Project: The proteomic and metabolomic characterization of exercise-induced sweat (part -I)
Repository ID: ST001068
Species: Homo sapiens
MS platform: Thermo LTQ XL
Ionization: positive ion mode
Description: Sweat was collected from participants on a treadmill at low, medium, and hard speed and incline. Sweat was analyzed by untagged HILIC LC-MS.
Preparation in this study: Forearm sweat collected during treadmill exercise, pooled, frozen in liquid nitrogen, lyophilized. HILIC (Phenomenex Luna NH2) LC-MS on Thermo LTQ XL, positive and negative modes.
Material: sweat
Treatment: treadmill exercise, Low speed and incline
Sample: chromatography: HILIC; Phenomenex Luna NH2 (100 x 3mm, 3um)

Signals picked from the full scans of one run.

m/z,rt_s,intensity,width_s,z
409.150,4,1.1e5,2,-
87.091,6,1.1e5,2,-
124.087,7,1.3e5,1,-
87.091,10,1.2e5,4,-
73.076,11,1.0e5,3,-
409.151,11,1.3e5,1,-
217.104,12,1.3e5,2,-
217.104,15,1.1e5,2,-
90.055,17,1.1e5,3,-
186.865,17,1.3e5,1,-
86.096,19,8.7e4,2,-
186.874,19,1.4e5,1,-
90.055,19,1.1e5,2,-
73.076,21,8.9e4,2,-
186.870,21,1.4e5,2,-
87.091,21,1.4e5,5,-
86.096,24,1.1e5,4,-
73.076,24,1.4e5,1,-
87.091,25,9.6e4,4,-
186.898,27,1.1e5,2,-
75.100,27,8.2e4,1,-
83.060,30,8.1e4,1,-
464.430,33,1.3e5,1,-
90.055,33,1.1e5,2,-
186.861,38,1.4e5,2,-
285.209,39,1.4e5,4,-
116.070,40,1.3e5,1,-
357.212,42,1.3e5,2,-
100.076,43,1.4e5,2,-
375.242,43,1.3e5,3,-
79.021,44,1.4e5,4,-
305.156,45,1.2e5,1,-
90.055,45,1.1e5,3,-
283.174,46,8.9e4,2,-
196.126,48,1.3e5,1,-
148.097,51,1.1e5,1,-
186.877,53,1.3e5,1,-
83.021,53,1.0e5,2,-
148.096,53,1.2e5,1,-
90.055,55,1.4e5,7,-
78.066,59,1.3e5,2,-
90.055,62,1.4e5,4,-
124.086,62,1.3e5,2,-
256.175,62,1.2e5,2,-
87.092,62,1.2e5,6,-
164.128,62,1.4e5,4,-
124.087,66,9.1e4,2,-
121.039,67,1.3e5,3,-
186.856,69,1.3e5,2,-
87.091,70,1.3e5,1,-
90.091,70,1.0e5,1,-
86.096,70,1.3e5,2,-
186.875,71,1.4e5,2,-
86.096,73,1.1e5,2,-
212.150,74,9.7e4,2,-
79.989,75,1.2e5,3,-
86.096,76,1.1e5,2,-
186.883,77,1.3e5,2,-
283.050,77,1.2e5,2,-
70.065,79,7.8e4,2,-
283.050,81,1.4e5,1,-
90.055,83,1.2e5,1,-
73.076,84,8.8e4,2,-
90.055,85,1.0e5,3,-
86.096,85,1.4e5,5,-
212.150,86,1.2e5,2,-
186.870,87,1.4e5,2,-
72.080,89,1.0e5,2,-
90.055,89,9.2e4,2,-
90.055,91,1.3e5,2,-
72.080,92,1.1e5,3,-
124.086,93,1.1e5,1,-
124.086,96,9.1e4,3,-
186.871,96,1.3e5,1,-
86.096,96,1.1e5,1,-
72.080,98,9.6e4,3,-
90.055,100,1.0e5,2,-
212.150,101,1.3e5,1,-
124.086,101,1.0e5,2,-
72.081,103,1.4e5,2,-
124.087,106,1.2e5,5,-
83.060,107,9.1e4,2,-
409.149,107,1.3e5,2,-
150.112,108,1.0e5,2,-
73.076,108,1.0e5,2,-
186.881,109,1.3e5,1,-
186.859,109,1.2e5,2,-
409.148,110,1.1e5,1,-
261.130,111,1.2e5,4,-
87.091,111,1.3e5,6,-
72.080,114,8.7e4,2,-
124.087,114,9.0e4,2,-
186.887,116,1.0e5,2,-
87.091,119,1.2e5,8,-
86.096,122,7.9e4,1,-
124.087,123,1.1e5,3,-
186.880,125,1.4e5,2,-
90.055,126,1.1e5,2,-
86.096,130,1.1e5,2,-
124.086,131,1.4e5,5,-
90.055,131,1.1e5,3,-
86.096,134,1.1e5,2,-
124.087,135,1.2e5,1,-
143.048,135,1.3e5,2,-
83.060,136,1.1e5,3,-
87.092,138,1.2e5,3,-
86.096,139,1.1e5,1,-
124.086,139,1.4e5,14,-
73.076,139,8.8e4,2,-
409.152,140,1.3e5,3,-
90.055,141,8.6e4,2,-
261.132,141,1.0e5,1,-
61.039,143,1.1e5,3,-
409.154,144,1.0e5,1,-
90.055,145,1.2e5,3,-
86.096,148,1.2e5,2,-
83.060,151,1.0e5,1,-
70.064,151,9.0e4,2,-
87.091,152,1.4e5,7,-
124.086,153,1.4e5,3,-
61.039,153,1.1e5,3,-
124.087,157,9.5e4,2,-
261.131,158,1.2e5,1,-
61.039,159,9.9e4,3,-
186.877,163,1.4e5,1,-
73.076,165,1.1e5,1,-
186.880,165,1.3e5,1,-
70.065,165,1.2e5,4,-
90.055,167,1.1e5,2,-
174.014,168,1.2e5,5,-
90.055,169,9.2e4,1,-
186.879,171,1.3e5,1,-
409.150,171,1.2e5,1,-
90.091,172,1.4e5,1,-
90.055,174,1.2e5,3,-
186.868,177,1.3e5,1,-
90.055,178,1.2e5,4,-
90.091,178,1.3e5,7,-
353.121,181,1.4e5,1,-
90.091,187,1.1e5,2,-
186.878,189,1.3e5,1,-
87.091,191,1.2e5,1,-
75.099,191,9.3e4,2,-
87.091,192,1.1e5,1,-
90.055,192,8.5e4,1,-
409.146,192,1.3e5,2,-
124.086,193,1.2e5,10,-
72.081,194,9.3e4,3,-
90.091,194,1.4e5,4,-
217.104,198,1.4e5,1,-
166.086,198,1.2e5,3,-
109.063,199,1.2e5,1,-
186.866,203,1.4e5,1,-
115.086,203,1.0e5,6,-
92.110,205,1.1e5,2,-
90.091,205,1.3e5,5,-
124.087,205,1.2e5,2,-
427.163,206,1.3e5,2,-
166.086,206,9.1e4,2,-
75.100,211,8.7e4,1,-
90.091,212,1.4e5,3,-
74.060,212,1.3e5,3,-
124.087,212,1.1e5,4,-
186.868,212,1.4e5,1,-
90.091,216,1.2e5,3,-
353.124,217,1.4e5,3,-
186.877,217,1.4e5,1,-
86.096,218,1.1e5,1,-
90.091,220,1.2e5,1,-
86.096,221,1.2e5,1,-
186.887,223,1.3e5,2,-
115.086,223,1.2e5,3,-
176.113,224,1.2e5,1,-
74.060,225,1.4e5,4,-
233.078,228,1.1e5,3,-
90.055,229,1.3e5,3,-
74.060,230,1.4e5,6,-
115.086,232,1.4e5,2,-
79.981,233,1.2e5,4,-
74.060,234,1.4e5,5,-
195.121,234,8.8e4,2,-
83.060,235,8.8e4,1,-
74.060,243,1.3e5,5,-
374.811,243,1.1e5,2,-
124.086,244,1.2e5,1,-
86.096,245,1.3e5,2,-
374.805,246,1.3e5,2,-
79.982,246,9.5e4,1,-
90.055,249,1.2e5,4,-
72.080,250,1.4e5,9,-
156.071,250,8.5e4,2,-
186.860,252,1.3e5,1,-
90.055,253,1.3e5,5,-
290.848,256,1.4e5,1,-
90.091,260,1.3e5,3,-
195.123,260,1.1e5,3,-
83.060,260,1.1e5,2,-
277.105,261,1.2e5,2,-
90.055,262,1.1e5,5,-
186.883,262,1.3e5,1,-
72.080,263,1.3e5,2,-
124.086,266,9.7e4,4,-
195.123,266,1.0e5,2,-
122.924,267,1.2e5,4,-
87.091,268,1.2e5,4,-
124.087,268,1.3e5,1,-
90.055,268,1.2e5,1,-
277.105,269,1.3e5,1,-
195.123,269,9.9e4,2,-
90.055,271,1.1e5,3,-
115.086,271,1.1e5,2,-
72.080,272,1.0e5,3,-
86.096,273,1.3e5,8,-
83.060,274,9.5e4,1,-
90.091,275,1.2e5,3,-
176.139,275,1.2e5,7,-
186.894,276,1.2e5,1,-
72.081,277,1.2e5,4,-
106.039,283,1.4e5,2,-
78.031,285,1.1e5,1,-
174.937,286,1.2e5,1,-
186.851,287,1.1e5,2,-
62.060,292,1.4e5,3,-
174.937,292,1.1e5,1,-
80.993,294,8.6e4,1,-
76.075,294,8.0e4,1,-
195.123,299,1.4e5,2,-
72.081,300,1.3e5,3,-
65.012,301,8.9e4,2,-
73.076,302,8.7e4,1,-
86.096,302,1.4e5,1,-
124.086,304,1.2e5,1,-
72.080,305,1.2e5,4,-
122.084,307,1.2e5,2,-
106.045,308,1.3e5,6,-
186.872,308,1.3e5,2,-
124.100,311,1.4e5,18,-
72.081,315,1.3e5,3,-
83.060,315,9.1e4,2,-
73.076,315,1.1e5,3,-
83.060,317,1.0e5,1,-
90.976,317,1.1e5,1,-
124.100,317,1.3e5,3,-
73.076,318,8.4e4,2,-
124.087,319,1.0e5,3,-
72.080,320,1.1e5,3,-
86.096,320,1.3e5,6,-
90.976,320,1.0e5,2,-
75.100,321,1.2e5,4,-
73.076,323,9.2e4,2,-
86.096,324,9.5e4,1,-
122.084,324,1.2e5,2,-
353.122,327,1.3e5,2,-
90.976,327,1.0e5,1,-
86.096,329,1.2e5,6,-
125.076,331,1.2e5,1,-
124.100,331,1.2e5,6,-
73.076,334,9.7e4,4,-
86.096,334,1.2e5,4,-
65.019,337,1.2e5,4,-
75.099,339,1.1e5,4,-
186.876,339,1.4e5,2,-
73.076,340,9.8e4,2,-
84.080,341,8.5e4,1,-
86.096,342,1.2e5,2,-
83.060,343,9.7e4,2,-
75.099,344,1.3e5,6,-
124.086,344,1.0e5,2,-
122.084,344,9.9e4,1,-
60.044,345,1.1e5,5,-
124.099,346,1.1e5,1,-
65.019,347,9.9e4,3,-
124.087,348,9.7e4,2,-
73.076,349,1.0e5,1,-
122.084,349,1.1e5,2,-
124.086,351,1.1e5,3,-
83.060,352,1.1e5,1,-
75.099,352,1.1e5,2,-
186.854,354,1.3e5,2,-
65.019,354,1.2e5,4,-
186.873,358,1.4e5,2,-
83.060,360,1.0e5,2,-
217.104,361,1.2e5,2,-
73.076,361,1.2e5,2,-
84.081,362,1.0e5,2,-
124.086,365,1.3e5,5,-
81.987,366,9.8e4,4,-
75.100,368,1.4e5,2,-
106.049,368,8.7e4,2,-
70.065,371,1.0e5,2,-
83.060,371,1.2e5,2,-
106.049,373,1.1e5,2,-
73.076,373,1.1e5,2,-
83.060,374,1.1e5,2,-
73.076,381,1.2e5,6,-
173.092,385,1.3e5,3,-
212.150,389,1.1e5,2,-
164.085,391,1.4e5,3,-
73.076,395,1.3e5,3,-
124.087,397,1.3e5,5,-
212.148,397,1.1e5,2,-
84.080,401,1.3e5,1,-
124.087,403,1.1e5,2,-
186.858,403,1.3e5,1,-
240.181,411,1.4e5,2,-
83.060,413,1.2e5,1,-
124.087,417,1.1e5,2,-
73.076,417,1.0e5,1,-
115.086,418,1.1e5,1,-
124.086,422,1.2e5,4,-
240.181,422,1.3e5,1,-
212.149,426,1.3e5,2,-
212.148,430,1.4e5,2,-
124.086,430,1.2e5,1,-
139.118,432,1.4e5,2,-
73.076,433,9.5e4,1,-
83.060,436,1.3e5,2,-
73.076,437,1.1e5,1,-
124.086,437,1.3e5,1,-
217.105,440,1.3e5,1,-
186.863,445,1.4e5,1,-
124.086,446,1.2e5,2,-
212.149,448,1.2e5,2,-
70.065,451,1.1e5,3,-
124.087,452,1.3e5,3,-
73.076,454,1.4e5,3,-
217.104,455,1.3e5,1,-
70.065,456,1.2e5,2,-
186.853,457,1.4e5,2,-
139.118,457,1.3e5,1,-
139.118,459,1.4e5,1,-
70.065,461,1.3e5,2,-
124.086,463,1.4e5,2,-
70.065,464,1.3e5,2,-
240.181,467,1.4e5,2,-
83.060,470,9.7e4,3,-
124.087,473,1.2e5,2,-
133.097,473,1.0e5,2,-
106.049,474,1.1e5,1,-
124.087,476,1.3e5,3,-
124.087,489,1.2e5,2,-
212.149,500,1.4e5,2,-
76.039,501,1.2e5,2,-
139.120,503,1.1e5,1,-
212.149,505,1.3e5,1,-
139.118,514,1.2e5,1,-
73.076,514,1.2e5,2,-
124.086,519,1.4e5,2,-
73.076,520,1.0e5,1,-
76.039,524,1.4e5,2,-
212.148,531,1.3e5,1,-
83.060,534,1.4e5,2,-
240.182,537,1.3e5,1,-
73.076,538,1.3e5,2,-
83.060,547,1.3e5,2,-
75.099,548,1.4e5,2,-
73.076,561,1.4e5,1,-
73.076,578,1.3e5,1,-
124.087,601,1.4e5,1,-
76.039,616,1.2e5,1,-
130.158,618,1.3e5,1,-
124.086,641,1.3e5,2,-
120.065,669,1.3e5,1,-
171.150,690,1.4e5,1,-
130.086,721,1.4e5,2,-
133.105,722,1.4e5,2,-
166.086,754,1.3e5,2,-
166.086,758,1.1e5,2,-
84.081,758,1.0e5,2,-
166.087,768,1.3e5,2,-
105.042,770,1.3e5,2,-
83.060,772,1.3e5,1,-
115.086,778,1.3e5,1,-
166.088,781,8.2e4,1,-
73.076,782,1.3e5,3,-
72.081,784,1.4e5,2,-
122.084,789,1.2e5,2,-
75.099,790,1.3e5,4,-
76.039,790,1.4e5,4,-
212.149,791,1.3e5,2,-
124.086,792,1.4e5,1,-
72.081,792,1.4e5,4,-
124.087,795,1.3e5,4,-
72.081,796,1.3e5,2,-
87.091,800,1.4e5,1,-
73.076,802,1.2e5,2,-
60.080,803,1.1e5,2,-
73.076,815,1.2e5,1,-
72.081,815,1.1e5,4,-
70.065,816,1.4e5,5,-
73.076,817,1.1e5,4,-
76.039,818,1.4e5,4,-
87.092,818,1.2e5,1,-
75.099,820,1.3e5,2,-
72.080,822,1.2e5,2,-
73.076,823,1.2e5,2,-
83.060,824,1.2e5,2,-
73.076,831,1.1e5,2,-
75.100,832,1.2e5,2,-
72.080,834,1.3e5,1,-
